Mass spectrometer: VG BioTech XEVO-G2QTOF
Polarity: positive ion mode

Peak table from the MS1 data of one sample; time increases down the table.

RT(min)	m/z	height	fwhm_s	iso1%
8.73	102.034	2.3e2	3	-
8.73	131.533	1.7e2	7	-
8.73	132.529	1.1e2	5	-
8.74	297.244	2.6e2	3	-
8.74	186.977	2.0e2	4	-
8.74	141.983	1.4e2	1	-
8.74	295.224	1.1e2	3	-
8.74	227.199	1.5e2	1	-
8.75	142.121	1.8e2	4	-
8.75	335.194	1.7e2	4	-
8.75	147.930	1.6e2	3	-
8.75	455.277	1.1e2	2	-
8.75	523.262	1.5e2	2	-
8.75	169.978	1.3e2	2	-
8.76	188.960	1.9e2	1	-
8.76	171.142	1.1e2	3	-
8.76	176.091	1.6e2	1	-
8.76	195.996	1.7e2	4	-
8.76	190.959	1.5e2	2	-
8.76	186.958	1.2e2	2	-
8.76	251.201	1.2e2	1	-
8.77	110.020	2.6e2	3	-
8.77	104.106	1.2e2	3	-
8.78	279.231	2.7e2	4	-
8.78	158.964	2.3e2	2	-
8.78	227.204	1.1e2	3	-
8.78	142.124	2.0e2	3	-
8.78	151.036	1.5e2	4	-
8.78	115.965	1.1e2	6	-
8.78	140.992	1.1e2	2	-
8.79	182.959	1.3e2	1	-
8.79	186.982	1.8e2	1	-
8.79	186.955	1.2e2	4	-
8.80	335.200	1.1e2	4	-
8.80	199.170	1.4e2	5	-
8.80	279.226	1.7e2	2	-
8.80	449.109	1.3e2	4	-
8.81	279.235	2.6e2	2	-
8.81	186.978	2.0e2	3	-
8.81	353.204	1.2e2	4	-
8.81	130.969	1.1e2	4	-
8.81	91.503	1.7e2	5	-
8.81	99.081	1.1e2	2	-
8.82	90.509	1.5e2	2	-
8.82	94.047	1.4e2	2	-
8.82	160.981	1.1e2	1	-
8.83	297.238	1.5e2	1	-
8.83	251.200	1.1e2	1	-
8.83	251.141	1.1e2	2	-
8.84	224.167	1.6e2	3	-
8.84	176.089	1.3e2	4	-
8.84	186.985	1.6e2	3	-
8.84	153.129	1.3e2	2	-
8.85	112.515	1.7e2	2	-
8.85	148.061	1.8e2	3	-
8.85	147.930	1.4e2	4	-
8.86	281.246	2.1e2	8	-
8.86	355.095	1.3e2	1	-
8.86	227.196	1.2e2	6	-
8.86	186.976	1.6e2	2	-
8.86	251.133	1.1e2	4	-
8.86	329.246	1.0e2	3	-
8.87	195.993	1.6e2	3	-
8.87	182.985	1.6e2	5	-
8.87	131.531	1.4e2	4	-
8.87	142.122	2.7e2	9	-
8.87	160.096	1.9e2	1	-
8.87	156.986	1.8e2	2	-
8.87	149.931	1.2e2	3	-
8.87	153.125	1.1e2	3	-
8.88	188.959	1.8e2	3	-
8.88	335.193	1.5e2	1	-
8.88	279.238	2.0e2	4	-
8.88	297.248	1.5e2	5	-
8.88	148.057	1.4e2	4	-
8.91	139.990	3.6e2	6	-
8.91	182.962	1.9e2	4	-
8.92	91.500	1.2e2	3	-
8.92	251.137	1.1e2	3	-
8.92	102.033	1.5e2	5	-
8.93	163.037	2.9e2	4	-
8.93	223.989	1.7e2	6	-
8.93	281.253	1.6e2	2	-
8.93	163.042	1.7e2	5	-
8.93	101.070	1.5e2	2	-
8.93	277.210	1.4e2	2	-
8.93	147.932	1.4e2	2	-
8.94	297.242	3.0e2	2	-
8.94	186.981	2.6e2	10	-
8.94	131.535	2.4e2	4	-
8.94	149.934	1.5e2	1	-
8.94	94.043	1.2e2	2	-
8.94	110.021	2.0e2	2	-
8.94	141.001	1.5e2	2	-
8.94	102.127	1.2e2	1	-
8.94	190.954	1.1e2	2	-
8.94	156.992	2.3e2	3	-
8.95	139.986	3.0e2	3	-
8.95	147.929	1.3e2	2	-
8.95	140.994	1.5e2	2	-
8.95	149.929	1.4e2	3	-
8.96	141.983	2.0e2	3	-
8.96	335.200	1.9e2	5	-
8.96	342.309	1.1e2	1	-
8.96	297.237	1.4e2	1	-
8.96	151.035	1.3e2	5	-
8.96	449.117	1.3e2	1	-
8.96	190.960	1.9e2	2	-
8.96	114.018	1.8e2	1	-
8.96	131.532	1.4e2	1	-
8.96	165.981	1.1e2	2	-
8.97	142.125	1.9e2	1	-
8.97	171.147	1.5e2	7	-
8.98	251.198	1.4e2	2	-
8.98	94.042	1.3e2	2	-
8.98	90.500	1.9e2	3	-
8.98	153.126	1.2e2	1	-
8.99	111.518	3.5e2	2	-
8.99	140.997	1.7e2	1	-
8.99	156.987	1.6e2	2	-
8.99	128.106	1.2e2	3	-
9.00	158.958	2.6e2	6	-
9.00	188.954	1.5e2	1	-
9.01	158.962	2.9e2	2	-
9.02	112.521	2.2e2	2	-
9.02	279.232	1.9e2	1	-
9.02	149.934	1.3e2	2	-
9.02	101.069	1.6e2	4	-
9.03	139.993	1.8e2	1	-
9.03	110.019	3.1e2	4	-
9.03	335.196	1.3e2	2	-
9.03	353.210	1.1e2	1	-
9.04	160.982	1.2e2	2	-
9.04	160.098	1.2e2	3	-
9.04	163.040	2.4e2	3	-
9.05	139.984	2.9e2	2	-
9.05	225.183	1.2e2	2	-
9.05	142.122	2.5e2	6	-
9.05	297.250	1.5e2	4	-
9.05	223.990	1.5e2	3	-
9.05	102.034	1.3e2	5	-
9.05	281.242	1.6e2	4	-
9.05	147.933	1.6e2	3	-
9.05	342.303	1.1e2	5	-
9.05	227.202	1.1e2	3	-
9.08	91.502	2.7e2	3	-
9.08	94.045	2.0e2	3	-
9.08	110.021	1.7e2	5	-
9.08	478.291	2.7e2	3	-
9.09	90.509	2.3e2	2	-
9.09	279.233	2.1e2	2	-
9.09	255.229	1.2e2	4	-
9.09	142.125	1.1e2	2	-
9.10	190.955	1.9e2	2	-
9.10	158.986	1.2e2	5	-
9.10	156.992	2.1e2	1	-
9.10	147.930	1.6e2	13	-
9.10	160.981	1.2e2	3	-
9.11	186.982	3.0e2	6	-
9.11	140.997	2.3e2	1	-
9.11	284.333	2.0e2	2	-
9.11	109.520	1.5e2	1	-
9.12	142.121	2.0e2	3	-
9.12	478.298	1.9e2	2	-
9.12	148.056	1.1e2	3	-
9.12	521.336	2.0e2	1	-
9.12	163.040	1.9e2	3	-
9.12	188.959	1.9e2	3	-
9.12	130.049	1.8e2	2	-
9.12	449.103	1.1e2	3	-
9.13	163.037	3.1e2	1	-
9.13	281.252	1.5e2	3	-
9.13	355.102	1.4e2	6	-
9.13	140.994	1.8e2	3	-
9.13	186.987	1.3e2	2	-
9.13	110.021	1.6e2	2	-
9.14	112.518	2.6e2	4	-
9.14	156.988	1.9e2	1	-
9.14	195.992	1.4e2	5	-
9.15	223.988	1.4e2	1	-
9.15	99.512	1.1e2	1	-
9.15	110.019	2.1e2	2	-
9.15	141.984	1.6e2	3	-
9.15	153.125	1.2e2	3	-
9.15	156.992	1.1e2	1	-
9.16	131.533	2.0e2	1	-
9.17	186.978	2.9e2	3	-
9.17	213.186	2.5e2	2	-
9.17	520.356	2.4e2	1	-
9.17	156.987	1.3e2	1	-
9.17	188.955	1.7e2	3	-
9.18	200.204	2.0e2	2	-
9.18	284.909	1.5e2	2	-
9.18	190.956	1.2e2	2	-
9.18	186.984	2.6e2	3	-
9.18	200.197	2.3e2	1	-
9.18	149.931	1.1e2	2	-
9.19	113.020	2.1e2	2	-
9.19	353.270	1.4e2	3	-
9.20	142.122	2.3e2	7	-
9.20	182.960	2.2e2	2	-
9.20	113.013	2.0e2	3	-
9.20	94.042	1.7e2	4	-
9.20	169.976	1.5e2	4	-
9.20	149.022	1.4e2	2	-
9.20	353.262	1.2e2	2	-
9.20	295.227	1.1e2	1	-
9.20	160.981	1.1e2	2	-
9.20	102.033	1.1e2	2	-
9.20	113.017	2.7e2	4	-
9.20	158.964	1.7e2	2	-
9.20	297.243	1.1e2	2	-
9.21	153.130	1.3e2	2	-
9.21	281.251	2.7e2	2	-
9.21	99.510	1.1e2	1	-
9.22	110.019	2.5e2	3	-
9.22	148.061	2.0e2	12	-
9.22	112.518	3.3e2	4	-
9.22	131.533	2.3e2	1	-
9.22	279.236	1.8e2	2	-
9.22	126.974	1.2e2	3	-
9.22	91.507	1.1e2	5	-
9.23	130.049	2.1e2	5	-
9.23	148.058	2.7e2	3	-
9.25	223.993	1.2e2	4	-
9.26	213.187	1.5e2	2	-
9.26	279.230	1.4e2	4	-
9.27	479.293	1.6e2	2	-
9.27	101.073	1.3e2	1	-
9.27	110.022	1.2e2	4	-
9.27	255.232	2.2e2	7	-
9.27	140.992	1.6e2	3	-
9.27	224.158	1.3e2	2	-
9.27	449.102	1.3e2	5	-
9.27	195.991	1.1e2	5	-
9.28	281.249	2.1e2	3	28
9.28	297.238	1.1e2	1	-
9.28	153.124	1.2e2	1	-
9.29	142.127	1.4e2	3	-
9.29	311.247	1.2e2	1	-
9.29	91.501	2.0e2	3	-
9.29	195.995	1.3e2	6	-
9.29	142.993	1.2e2	2	-
9.29	141.982	2.3e2	6	-
9.29	128.109	2.0e2	1	-
9.29	142.120	1.9e2	5	-
9.30	94.044	2.7e2	2	-
9.30	171.149	1.3e2	5	-
9.31	160.094	1.2e2	2	-
9.31	281.244	1.3e2	3	-
9.31	110.019	2.2e2	5	-
9.31	151.037	1.6e2	3	-
9.32	153.128	2.5e2	1	-
9.32	521.349	2.7e2	3	-
9.32	158.960	2.1e2	11	-
9.33	116.071	1.3e2	2	-
9.33	140.994	1.2e2	2	-
9.33	112.517	2.9e2	2	-
9.33	223.988	1.5e2	1	-
9.33	186.983	3.6e2	5	-
9.33	255.233	2.1e2	2	-
9.33	251.143	1.3e2	1	-
9.33	99.511	1.1e2	2	-
9.34	267.176	1.5e2	1	-
9.34	142.124	2.6e2	3	-
9.35	109.520	1.2e2	2	-
9.35	224.165	1.4e2	2	-
9.35	267.172	1.5e2	1	-
9.36	141.982	2.0e2	3	-
9.36	102.034	1.5e2	8	-
9.36	185.989	1.2e2	1	-
9.36	256.911	1.1e2	2	-
9.37	223.986	2.1e2	3	-
9.37	94.045	1.6e2	2	-
9.37	140.990	1.1e2	2	-
9.37	91.505	2.5e2	4	-
9.38	156.990	2.2e2	3	-
9.38	355.098	1.5e2	2	-
9.38	186.981	3.6e2	4	-
9.38	149.931	1.5e2	1	-
9.39	131.533	2.5e2	4	-
9.39	284.907	1.6e2	2	-
9.40	163.036	2.7e2	5	-
9.40	142.122	2.3e2	2	-
9.40	251.140	1.6e2	3	-
9.40	147.072	1.4e2	3	-
9.40	142.990	1.2e2	4	-
9.40	174.956	1.1e2	4	-
9.43	94.046	2.5e2	4	-
9.43	224.160	1.8e2	2	-
9.43	151.035	1.3e2	4	-
9.43	180.004	1.0e2	3	-
9.43	283.267	1.1e2	2	-
9.44	112.518	3.4e2	16	-
9.44	167.012	1.2e2	1	-
9.44	91.502	2.2e2	4	-
9.44	281.250	2.1e2	4	-
9.44	131.534	2.0e2	3	-
9.45	142.126	1.5e2	3	-
9.45	156.992	1.8e2	2	-
9.45	284.903	1.2e2	2	-
9.46	91.506	2.8e2	1	-
9.46	148.061	1.8e2	3	-
9.46	149.928	1.4e2	3	-
9.46	160.983	1.3e2	1	-
9.46	169.976	1.2e2	2	-
9.46	158.987	1.1e2	2	-
9.47	113.019	3.6e2	2	-
9.47	223.987	2.5e2	5	-
9.47	130.048	2.4e2	6	-
9.47	449.113	1.5e2	2	-
9.47	156.994	1.5e2	2	-
9.47	279.240	1.5e2	2	-
9.48	255.236	1.4e2	2	-
9.48	171.149	1.4e2	4	-
9.48	284.913	1.3e2	10	-
9.48	130.053	1.6e2	4	-
9.48	182.958	1.2e2	3	-
9.49	110.020	2.4e2	2	-
9.49	297.237	1.8e2	3	-
9.49	151.037	1.7e2	1	-
9.49	101.068	1.5e2	1	-
9.49	91.504	2.2e2	3	-
9.49	140.992	1.3e2	3	-
9.49	213.184	1.2e2	1	-
9.50	140.996	2.0e2	4	-
9.50	190.956	1.4e2	3	-
9.51	99.513	1.2e2	3	-
9.51	176.089	1.7e2	1	-
9.51	91.509	1.3e2	3	-
9.51	114.017	1.2e2	3	-
9.51	163.032	1.1e2	2	-
9.52	90.502	2.8e2	2	-
9.52	113.013	2.2e2	2	-
9.52	143.960	1.4e2	4	-
9.53	158.960	1.9e2	2	-
9.53	224.166	1.9e2	5	-
9.53	182.965	1.6e2	2	-
9.53	158.965	1.1e2	7	-
9.53	153.125	1.2e2	1	-
9.54	188.957	1.8e2	2	-
9.54	156.990	1.6e2	4	-
9.54	279.234	2.6e2	1	-
9.54	142.125	2.2e2	2	-
9.54	149.931	1.8e2	2	-
9.54	131.534	1.7e2	4	-
9.55	94.046	1.3e2	6	-
9.55	141.987	1.5e2	1	-
9.55	223.983	1.2e2	2	-
9.56	281.247	2.4e2	5	-
9.56	101.071	1.4e2	5	-
9.56	158.984	1.1e2	6	-
9.57	141.983	2.3e2	9	-
9.57	223.992	1.8e2	2	-
9.57	147.930	1.8e2	4	-
9.57	284.914	1.2e2	6	-
9.58	153.128	1.3e2	4	-
9.60	186.985	2.5e2	4	-
9.60	132.530	1.6e2	4	-
9.60	171.142	1.3e2	3	-
9.60	496.342	1.1e2	3	-
9.61	142.126	2.3e2	3	-
9.61	99.510	1.3e2	1	-
9.61	91.498	1.2e2	2	-
9.62	130.047	2.2e2	1	-
9.62	354.400	3.5e2	2	-
9.62	255.235	2.0e2	4	-
9.63	149.927	1.4e2	2	-
9.63	165.982	1.2e2	5	-
9.63	91.504	3.2e2	4	-
9.63	241.218	1.6e2	1	-
9.63	158.958	1.1e2	2	-
9.63	156.987	1.3e2	2	-
9.64	131.533	2.8e2	2	-
9.64	227.200	1.4e2	4	-
9.64	381.086	1.4e2	3	-
9.64	284.909	1.2e2	3	-
9.64	169.089	1.1e2	2	-
9.65	99.511	1.2e2	1	-
9.65	113.017	3.6e2	6	-
9.65	128.110	1.1e2	3	-
9.66	224.169	1.4e2	3	-
9.66	182.957	1.1e2	2	-
9.67	279.232	1.6e2	1	-
9.67	190.960	1.6e2	2	-
9.67	335.203	1.2e2	1	-
9.67	223.984	1.5e2	1	-
9.67	171.146	1.1e2	2	-
9.67	284.914	1.1e2	2	-
9.67	130.049	2.0e2	4	14
9.67	297.242	1.6e2	1	-
9.68	90.502	3.6e2	1	-
9.68	195.993	1.3e2	4	-
9.69	188.960	1.6e2	3	-
9.69	139.991	2.5e2	2	-
9.70	149.933	1.7e2	2	-
9.70	182.960	1.4e2	3	-
9.71	186.976	2.9e2	2	-
9.71	101.069	1.5e2	4	-
9.71	91.506	1.4e2	1	-
